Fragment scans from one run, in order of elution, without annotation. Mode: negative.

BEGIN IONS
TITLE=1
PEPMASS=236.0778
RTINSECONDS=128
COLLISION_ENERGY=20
48.9786 229
59.9915 270
77.9054 190
79.9382 519
93.0901 359
132.0497 999
134.0793 320
134.8960 323
138.0588 352
177.9560 86
END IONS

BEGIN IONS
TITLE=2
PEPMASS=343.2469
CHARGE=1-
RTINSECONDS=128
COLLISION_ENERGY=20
46.9928 115
59.0131 174
83.0516 304
92.0470 94
96.9584 100
115.0301 401
124.0717 30
127.9998 91
179.1112 39
194.9472 143
202.2361 98
205.9075 99
211.2115 25
242.8813 193
257.1050 50
266.7811 285
323.2390 999
324.2043 94
325.2753 164
343.2469 138
END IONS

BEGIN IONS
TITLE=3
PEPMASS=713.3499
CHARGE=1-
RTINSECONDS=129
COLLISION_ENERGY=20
92.0671 162
96.9553 656
100.9477 180
111.0131 172
111.9101 105
112.1101 161
112.9898 237
131.0295 152
189.1207 121
204.1806 298
210.0567 132
210.1826 227
247.1896 100
252.2139 271
255.3038 147
268.9727 298
281.2087 154
308.1344 195
333.8546 311
348.8711 163
372.2469 102
428.2458 431
439.2319 147
468.9366 283
477.1671 510
510.0056 239
525.7558 261
548.4262 396
548.8506 164
550.3893 210
615.3064 235
630.9376 188
632.2595 134
668.7829 102
695.3395 261
713.3539 999
END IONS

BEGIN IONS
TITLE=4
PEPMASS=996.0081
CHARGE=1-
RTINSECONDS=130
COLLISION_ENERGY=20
125.9600 49
185.1989 49
225.0446 47
227.8291 85
357.9314 62
370.1901 84
379.9344 306
393.7545 60
415.6616 38
469.8999 92
469.9453 605
474.8241 75
481.9763 49
491.9450 67
503.9597 79
575.7155 42
581.9561 999
593.9716 192
603.9645 300
641.5449 107
693.9696 211
694.9744 71
773.4241 57
789.9909 100
805.9818 355
806.9838 70
827.9816 91
831.5050 122
836.9252 42
852.5402 40
864.8603 39
883.7560 47
938.5035 51
949.7683 61
965.8253 55
982.0264 45
END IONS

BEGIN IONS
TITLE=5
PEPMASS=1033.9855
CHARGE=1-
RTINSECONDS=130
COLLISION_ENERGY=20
68.9951 103
112.9854 999
168.1102 24
562.0764 19
617.9033 12
712.9116 18
774.8881 13
805.9717 11
912.1936 10
1033.9874 36
END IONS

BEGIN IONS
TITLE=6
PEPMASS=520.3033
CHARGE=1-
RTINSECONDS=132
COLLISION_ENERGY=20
119.9727 12
147.0018 12
152.9938 11
170.9695 14
175.9258 14
178.9856 14
182.0202 19
192.8857 12
206.8806 15
207.9420 11
224.9733 10
238.0435 30
256.0553 45
258.9580 22
281.2485 999
282.2501 38
282.2701 14
383.7650 11
444.6740 13
465.8342 12
500.2812 11
513.3914 11
520.3044 489
END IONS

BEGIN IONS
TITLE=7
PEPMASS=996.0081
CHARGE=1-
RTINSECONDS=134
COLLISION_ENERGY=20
59.0137 151
151.0193 111
179.8201 52
223.0165 141
231.2449 61
242.9353 73
245.9179 145
357.9327 300
363.2564 82
379.9343 127
394.7134 50
469.9446 999
470.2161 108
470.9474 109
481.9608 85
503.9643 166
504.9551 63
537.3011 63
542.9113 54
569.7744 63
581.9571 907
582.9611 74
593.9705 91
603.9589 805
693.9680 434
694.9638 58
727.9957 74
805.9825 365
856.4733 66
870.3462 62
884.2515 82
898.8086 123
933.4214 58
936.2051 53
942.3608 59
955.5812 67
END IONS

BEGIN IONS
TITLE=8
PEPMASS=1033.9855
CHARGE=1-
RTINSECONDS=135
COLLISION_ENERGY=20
68.9945 71
112.9853 999
687.4897 10
736.6665 12
1033.9855 31
END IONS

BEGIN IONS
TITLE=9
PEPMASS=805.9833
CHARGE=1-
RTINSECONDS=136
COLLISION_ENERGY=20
91.9538 34
118.0087 65
119.9456 38
162.0118 48
242.1086 11
259.0506 55
266.7097 79
289.8105 11
337.8707 22
360.7380 33
377.4400 24
470.2290 39
499.4032 64
500.4287 16
509.5181 14
512.2671 19
549.9650 31
647.3479 47
670.3245 83
681.8524 11
695.0751 20
701.7314 19
724.2973 10
728.4537 30
740.4913 26
746.8501 41
805.9847 999
END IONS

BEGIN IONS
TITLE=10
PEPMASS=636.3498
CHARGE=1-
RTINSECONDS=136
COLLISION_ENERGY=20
81.0302 220
113.0230 262
126.0737 83
131.0347 53
143.9886 116
145.0492 185
152.9950 253
186.9477 219
201.0790 298
223.0323 95
283.2579 294
284.1313 68
285.3553 321
287.2434 215
322.6862 143
330.9516 395
338.7500 310
351.2928 92
355.7784 202
386.6501 110
422.0552 597
466.8842 243
472.9633 197
487.5539 181
531.9021 188
536.3422 187
544.0565 148
550.2422 165
561.7310 42
573.2777 126
604.3221 133
617.0571 176
636.3518 999
END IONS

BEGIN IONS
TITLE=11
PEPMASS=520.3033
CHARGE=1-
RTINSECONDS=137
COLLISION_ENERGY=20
112.9856 292
143.0596 338
146.9722 139
167.2010 206
170.9695 126
226.8483 406
261.1046 300
265.8424 68
270.0456 236
272.2314 80
279.1029 126
281.2477 999
281.8265 86
295.7274 121
322.1178 80
328.7627 226
349.3318 121
349.9872 63
356.8802 219
403.2440 171
415.8882 108
443.3561 53
446.1774 299
468.2742 339
471.7398 159
500.2886 193
512.6238 182
520.3104 604
END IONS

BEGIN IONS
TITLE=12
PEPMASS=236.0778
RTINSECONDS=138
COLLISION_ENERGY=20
48.9760 999
60.0643 300
69.9270 288
70.0083 370
79.9441 574
82.9389 230
99.9859 209
135.0938 431
138.9867 579
154.0142 232
156.9927 712
178.1403 62
END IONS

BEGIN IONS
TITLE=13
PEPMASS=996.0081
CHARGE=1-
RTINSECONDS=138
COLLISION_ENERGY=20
111.0042 296
141.0675 135
220.2811 151
245.9135 195
357.9319 596
365.4190 229
372.2931 137
379.9218 119
393.3548 94
454.8638 195
469.9442 999
470.9429 106
481.9593 142
497.8512 101
509.1728 177
578.4727 91
581.9572 649
598.9353 90
603.9600 869
604.2709 92
609.4500 112
656.0768 173
681.1241 283
689.9932 239
693.9657 459
730.5486 111
756.2162 88
784.0833 122
789.9905 90
805.9879 320
811.7931 174
830.4334 140
910.8140 212
936.5141 99
952.9625 104
976.9482 112
END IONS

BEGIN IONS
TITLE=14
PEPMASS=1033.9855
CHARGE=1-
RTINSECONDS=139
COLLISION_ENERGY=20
68.9956 99
85.0058 15
112.9856 999
117.9068 13
122.9673 14
137.0906 14
404.3545 12
683.7504 12
805.9818 11
881.0516 12
902.3235 11
927.4194 13
1033.9915 48
END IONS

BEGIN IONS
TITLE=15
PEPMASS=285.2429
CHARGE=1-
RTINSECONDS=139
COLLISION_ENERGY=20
43.0053 51
50.0566 24
59.0142 779
78.9941 27
81.9390 44
99.0013 74
111.0808 94
165.1271 71
182.9364 50
196.7805 32
201.9519 72
207.0206 11
223.2047 40
239.2357 999
239.7977 44
240.2456 25
266.9652 51
285.2433 398
END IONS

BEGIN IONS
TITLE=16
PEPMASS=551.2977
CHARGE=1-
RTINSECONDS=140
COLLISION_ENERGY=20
54.0499 34
59.0131 48
117.0217 63
131.0334 53
167.0096 49
167.1606 33
171.0605 131
185.0237 80
209.8399 80
227.0947 19
245.1666 33
246.9819 57
265.0043 19
278.8012 60
281.2493 50
283.2629 561
305.2193 29
310.0832 60
326.0334 22
344.9762 46
364.6753 33
370.9064 46
386.9411 73
388.2500 28
389.7996 38
408.9023 27
439.7562 34
451.2289 57
451.2819 999
451.5447 20
451.9715 16
452.2833 113
468.9438 26
476.6994 54
519.7821 45
528.7257 76
END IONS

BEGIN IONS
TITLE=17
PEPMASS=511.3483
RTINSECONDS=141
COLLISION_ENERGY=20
59.0149 321
126.0653 24
141.0180 57
143.9909 135
168.2001 31
182.9686 51
182.9833 17
183.0062 80
184.0605 51
194.8502 35
201.0342 77
203.1952 40
217.2587 48
264.7046 34
265.0100 54
283.2520 61
300.1109 28
309.2821 12
329.2797 56
378.9848 73
384.2546 23
387.4160 33
421.6770 21
422.0789 17
427.2828 73
448.9345 21
451.3297 999
452.3278 47
452.3721 25
453.0523 35
477.2255 51
479.3100 45
END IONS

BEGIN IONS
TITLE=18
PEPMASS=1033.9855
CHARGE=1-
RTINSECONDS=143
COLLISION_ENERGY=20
68.9946 84
112.9856 999
113.9896 20
281.9724 11
805.9805 12
879.0002 13
882.5588 14
1033.9835 65
END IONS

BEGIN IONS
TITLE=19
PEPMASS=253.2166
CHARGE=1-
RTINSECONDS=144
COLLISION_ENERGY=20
146.0619 14
253.2169 999
END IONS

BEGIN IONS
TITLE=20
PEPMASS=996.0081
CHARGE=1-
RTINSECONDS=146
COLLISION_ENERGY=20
73.9050 62
80.0190 72
109.9408 103
143.0700 74
172.1212 124
262.8141 95
343.7881 160
347.0043 91
357.9317 85
369.9505 212
379.9333 169
466.1864 175
469.9440 360
481.9614 80
503.9644 176
521.2808 118
531.2352 94
565.9631 104
581.9592 999
582.9534 112
593.9780 182
603.9600 605
604.6472 82
604.9377 60
693.9749 370
703.2056 238
705.9922 169
713.6700 62
762.8228 95
789.9817 146
805.9886 315
806.4678 60
827.9819 223
895.4789 71
936.4507 65
996.0172 66
END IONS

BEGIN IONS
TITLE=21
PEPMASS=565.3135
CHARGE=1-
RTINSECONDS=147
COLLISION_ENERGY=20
58.0057 121
101.0242 179
105.0166 161
112.9861 206
117.0182 346
124.1375 54
131.0352 499
145.0491 96
155.0726 142
163.0390 226
181.0255 223
204.0366 230
209.0756 99
276.2829 67
281.2473 193
283.2629 258
299.0535 61
340.9781 161
358.9837 72
363.8397 60
369.3032 154
430.3639 72
449.2676 255
451.2822 324
452.2939 86
464.9640 94
465.2983 999
465.6537 57
465.6986 57
466.2913 31
483.1979 52
493.4787 56
530.3085 81
565.3117 386
END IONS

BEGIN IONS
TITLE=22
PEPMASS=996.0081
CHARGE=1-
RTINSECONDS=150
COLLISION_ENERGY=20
85.0058 77
105.8623 72
151.0188 145
166.0126 86
182.9685 134
237.0142 107
245.9187 91
273.1039 101
278.0946 104
357.0250 90
357.9302 288
383.7041 72
400.3189 69
420.8712 81
469.9457 769
481.9690 91
549.7535 94
565.9543 130
581.9578 999
593.9794 86
603.9561 693
679.4234 79
693.9537 139
705.9930 175
727.9886 75
729.0000 74
789.9933 74
799.5824 76
805.9919 204
806.9934 90
820.8881 116
831.2954 105
895.9574 93
913.3596 72
914.4513 127
965.3934 91
END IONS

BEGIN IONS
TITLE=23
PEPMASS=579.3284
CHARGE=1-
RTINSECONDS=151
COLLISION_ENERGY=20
85.0054 58
87.0459 32
113.0229 102
115.0043 57
115.0377 64
131.0336 845
145.0491 41
181.0276 55
184.1456 83
188.9533 29
195.1364 55
196.0306 57
211.0940 30
223.1371 48
233.1491 33
244.1501 91
255.2303 79
281.2538 130
282.2481 69
282.7689 43
283.2636 195
295.2245 98
367.8276 95
388.8806 60
406.6795 33
409.2356 89
435.9820 35
456.1692 45
465.3004 670
465.9008 37
468.5373 64
478.9845 24
504.8146 32
507.3247 52
519.3699 34
579.3287 999
END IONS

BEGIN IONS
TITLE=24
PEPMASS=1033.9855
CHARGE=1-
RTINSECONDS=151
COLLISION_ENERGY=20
68.9960 100
112.9853 999
445.7297 11
802.5715 11
810.3676 11
910.4733 14
992.9850 12
1004.3333 14
1033.9880 49
END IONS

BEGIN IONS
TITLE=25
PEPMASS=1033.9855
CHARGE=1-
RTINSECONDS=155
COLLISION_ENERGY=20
68.9951 132
112.9855 999
113.9871 23
115.9039 20
274.1514 12
468.3972 12
481.5642 16
538.3149 11
616.6338 10
691.2123 10
820.9171 16
1033.9843 19
END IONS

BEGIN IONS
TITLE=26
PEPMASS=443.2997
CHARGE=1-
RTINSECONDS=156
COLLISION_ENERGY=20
50.0635 40
59.0144 44
69.0349 749
85.0089 102
102.9572 31
113.0234 999
145.0501 136
155.0845 25
255.2303 69
256.2339 26
264.0939 16
313.0641 43
324.1566 76
354.3245 29
370.1847 19
383.3236 105
388.6752 40
393.2994 35
404.9763 31
436.2156 65
END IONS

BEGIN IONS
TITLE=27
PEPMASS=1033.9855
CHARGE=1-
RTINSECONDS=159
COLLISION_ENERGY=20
68.9958 68
112.9849 999
546.2746 12
1033.9835 37
END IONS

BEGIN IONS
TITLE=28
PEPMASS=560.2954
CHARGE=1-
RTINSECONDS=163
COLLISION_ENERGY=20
61.9888 56
105.0771 32
112.9860 36
119.8733 18
129.0520 19
167.8803 46
176.1013 41
196.0356 49
202.0410 43
203.0326 23
233.9215 27
255.9916 21
262.0262 100
281.2474 999
281.7040 12
282.0292 53
282.2481 115
304.1521 43
452.2759 31
457.7017 28
478.2930 658
478.3811 23
479.2928 50
479.5129 29
510.2164 22
518.8976 10
519.2593 24
520.2575 72
527.5834 58
560.2906 45
END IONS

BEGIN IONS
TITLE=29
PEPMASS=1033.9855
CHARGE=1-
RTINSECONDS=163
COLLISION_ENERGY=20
68.9955 103
112.9852 999
197.0440 13
470.5293 17
559.7892 10
613.3945 14
1033.9872 43
END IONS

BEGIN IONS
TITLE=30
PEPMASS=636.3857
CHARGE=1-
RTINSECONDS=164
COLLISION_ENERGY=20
45.9458 207
65.0547 32
72.0289 154
76.0623 48
86.0051 71
87.9214 120
114.9708 93
126.9604 178
127.0074 35
136.9175 90
141.0141 390
145.0501 443
173.0433 190
183.7922 85
192.7700 89
283.2636 434
324.9376 79
341.6843 88
360.1542 125
399.6863 80
405.3894 140
419.2046 120
443.0858 151
473.2506 97
480.3068 314
527.0168 110
549.1832 140
555.5698 101
577.3120 421
577.4998 62
578.3227 97
592.3720 75
605.7412 62
608.4468 75
617.6406 229
636.3837 999
END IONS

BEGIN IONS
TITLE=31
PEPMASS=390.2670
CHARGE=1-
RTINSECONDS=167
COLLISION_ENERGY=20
59.0148 29
60.0184 24
61.9889 46
79.9597 16
122.9594 26
124.0136 34
133.0938 11
136.0081 23
140.8528 7
141.0159 81
186.1411 32
189.0871 17
202.0151 32
203.7587 31
232.1393 45
237.8439 31
259.2655 43
345.6539 6
347.2888 20
350.0339 8
354.2983 39
385.0389 46
390.2678 999
END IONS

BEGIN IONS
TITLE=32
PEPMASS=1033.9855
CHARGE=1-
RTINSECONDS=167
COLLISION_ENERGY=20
68.9953 64
112.9857 999
245.2862 16
805.9814 10
827.4858 10
974.6241 11
1016.4602 14
1033.9863 26
END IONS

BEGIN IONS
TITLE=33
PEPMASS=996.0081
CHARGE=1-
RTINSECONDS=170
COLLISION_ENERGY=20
95.0415 129
137.8298 96
148.9665 72
240.8936 84
330.7202 53
344.7744 55
357.9284 385
364.8614 69
369.9433 91
379.9310 149
405.4083 92
465.8861 58
469.9438 740
470.9493 66
481.9674 82
496.1390 68
503.9656 70
504.3261 47
581.9562 999
582.2987 78
593.9776 133
603.9589 442
604.3904 47
604.4502 53
612.0262 61
683.3656 58
693.9708 386
705.9814 75
747.2582 57
789.9910 95
805.9855 509
810.2613 51
827.9417 47
827.9816 89
860.4810 78
875.2232 54
END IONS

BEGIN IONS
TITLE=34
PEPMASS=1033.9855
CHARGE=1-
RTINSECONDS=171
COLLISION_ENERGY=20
68.9949 40
112.9852 999
277.8470 13
724.1096 12
1033.9769 44
END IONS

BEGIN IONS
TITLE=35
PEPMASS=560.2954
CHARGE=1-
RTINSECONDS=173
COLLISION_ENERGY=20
61.0920 23
85.0058 38
91.9647 71
109.1118 66
114.9521 52
141.0193 47
152.9958 152
166.1378 23
171.1392 106
196.0410 55
215.0253 22
220.9108 28
226.1789 28
281.2489 446
281.9841 30
296.2345 61
297.1503 54
320.2249 56
340.2020 92
363.9724 27
381.1351 47
397.9235 38
414.1976 41
440.7586 36
454.3779 102
462.8235 33
464.3123 48
478.2924 999
478.6786 33
478.7244 75
478.8002 31
478.8839 22
479.2944 47
529.0579 46
537.5269 74
540.2726 126
END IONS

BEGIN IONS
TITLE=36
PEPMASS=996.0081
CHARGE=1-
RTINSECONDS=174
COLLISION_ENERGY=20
79.9540 93
178.8929 360
245.9126 92
320.6974 115
357.9315 423
358.9380 123
369.9484 241
372.8766 200
379.9344 263
394.2236 82
425.1400 107
462.0536 186
469.9076 125
469.9418 369
481.9546 126
503.9563 160
506.4664 97
526.1314 107
581.9572 999
593.9791 195
603.9622 799
604.1683 150
693.9704 122
705.9948 141
789.9877 110
795.8066 130
805.9796 944
831.3448 128
862.1452 175
890.0584 161
893.2855 86
903.1586 111
930.0382 96
933.6979 138
960.6909 99
961.2186 85
END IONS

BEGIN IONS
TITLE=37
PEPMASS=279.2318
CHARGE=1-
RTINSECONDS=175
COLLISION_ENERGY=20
44.9991 632
46.0447 105
58.8904 335
84.9513 343
101.0006 481
101.9026 342
165.8404 259
167.1787 770
175.8704 273
184.2209 538
191.0801 814
228.2269 262
279.2352 999
END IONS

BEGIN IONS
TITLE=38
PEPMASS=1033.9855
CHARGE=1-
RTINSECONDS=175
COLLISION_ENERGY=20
68.9956 107
112.9641 11
112.9855 999
1033.9852 44
END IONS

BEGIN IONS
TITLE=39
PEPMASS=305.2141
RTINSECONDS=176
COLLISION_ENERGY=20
43.0668 67
59.0147 308
70.0512 58
79.9568 263
84.1051 92
85.0251 144
103.8589 50
110.9855 161
141.0175 79
162.0648 27
223.9270 75
245.1231 37
248.7709 61
305.2160 999
END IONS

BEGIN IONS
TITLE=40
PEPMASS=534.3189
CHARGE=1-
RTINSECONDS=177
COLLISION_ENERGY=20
61.9880 64
95.0787 60
103.8730 30
112.9823 38
115.0415 85
136.0040 68
146.0300 56
152.9967 57
160.9342 34
168.0022 68
188.9151 42
221.0505 27
224.0309 61
226.2795 47
227.9318 22
242.0436 49
246.9770 71
265.7910 13
282.6963 46
308.0914 84
309.1780 19
309.2800 999
309.6853 13
310.2847 63
321.2078 54
373.9777 52
418.3295 40
420.3576 56
426.3205 30
432.9834 21
452.2831 18
469.3425 18
472.1386 42
473.9460 29
514.5106 28
534.3187 525
END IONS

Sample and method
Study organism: Mesocricetus auratus
Instrument: Agilent 6545 QTOF
This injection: material: Brain; chromatography: Reversed phase; Agilent InfinityLab Poroshell 120 EC-C18 (100 x 3mm,2.7um)
Title: Advanced Lipidomics Using UHPLC-ESI-QTOF-MS/MS Reveals Novel Lipids in Hibernating Syrian Hamsters
